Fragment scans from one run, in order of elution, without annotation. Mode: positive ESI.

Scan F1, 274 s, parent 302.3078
132.0074; 10 | 133.0980; 7 | 162.9710; 8 | 186.0482; 7 | 225.8988; 6 | 282.2509; 7 | 284.2991; 8 | 285.3015; 7 | 300.2648; 7 | 302.3041; 100

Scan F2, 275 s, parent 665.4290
89.0603; 4 | 149.0957; 3 | 149.1315; 2 | 417.2615; 3 | 497.2411; 45 | 498.2464; 10 | 499.2401; 5 | 663.3297; 3 | 663.4335; 3 | 665.4286; 100

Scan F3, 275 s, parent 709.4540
89.0598; 4 | 117.0675; 4 | 189.1631; 3 | 243.1215; 3 | 477.1812; 3 | 479.1875; 4 | 541.2648; 40 | 542.2672; 8 | 543.2598; 3 | 709.4503; 100

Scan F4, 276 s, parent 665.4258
133.0866; 3 | 157.0998; 2 | 415.2639; 2 | 417.2510; 1 | 495.1534; 2 | 497.2399; 30 | 498.2435; 8 | 663.3494; 2 | 663.4664; 5 | 665.4274; 100

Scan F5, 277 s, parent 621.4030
149.1308; 2 | 402.2250; 2 | 453.2137; 40 | 454.2185; 6 | 455.2125; 3 | 618.4252; 3 | 619.3227; 4 | 619.3881; 3 | 619.4444; 3 | 621.4026; 100

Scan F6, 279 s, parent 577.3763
113.1345; 2 | 133.0849; 1 | 133.1019; 1 | 149.1344; 3 | 409.1875; 45 | 410.1907; 7 | 411.1873; 3 | 575.2954; 2 | 575.4113; 4 | 577.3772; 100

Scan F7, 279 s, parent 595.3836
117.0917; 4 | 155.0693; 3 | 171.0641; 3 | 186.0834; 2 | 196.1284; 3 | 347.1739; 5 | 509.2738; 5 | 593.3337; 6 | 593.3616; 5 | 595.3825; 100

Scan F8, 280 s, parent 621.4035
89.0590; 3 | 133.0871; 4 | 311.1572; 2 | 314.8494; 3 | 391.1350; 3 | 411.2627; 3 | 453.2165; 56 | 454.2164; 10 | 523.7722; 2 | 621.4019; 100

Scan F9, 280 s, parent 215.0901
90.9039; 15 | 144.9402; 7 | 145.0965; 6 | 149.9400; 21 | 172.9565; 13 | 191.9641; 8 | 191.9869; 9 | 192.9665; 11 | 205.0019; 12 | 215.0892; 100

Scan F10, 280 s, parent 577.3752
93.0683; 2 | 242.1298; 2 | 347.0923; 4 | 409.1872; 53 | 410.1925; 7 | 412.1973; 2 | 573.8518; 2 | 575.3693; 3 | 575.4128; 5 | 577.3755; 100

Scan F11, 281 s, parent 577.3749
178.1226; 2 | 287.7257; 2 | 327.2139; 2 | 347.1751; 3 | 409.1869; 57 | 410.1887; 13 | 411.1878; 5 | 574.4190; 2 | 575.4092; 8 | 577.3755; 100

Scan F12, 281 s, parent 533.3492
95.0858; 5 | 133.9736; 5 | 149.1341; 5 | 218.1410; 4 | 248.2118; 4 | 365.1605; 82 | 366.1660; 18 | 516.2943; 5 | 531.4060; 5 | 533.3481; 100

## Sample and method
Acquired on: maXis
Study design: Fecal swab extracts from citizen-science participants were profiled by untargeted LC-MS/MS. The design compares people who reported no antibiotic use in the past year with those who used antibiotics recently.
Run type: blank
Method: RP C18 LC-MS/MS positive, maXis qTOF
Title: AMG 500 antibiotics 09222016
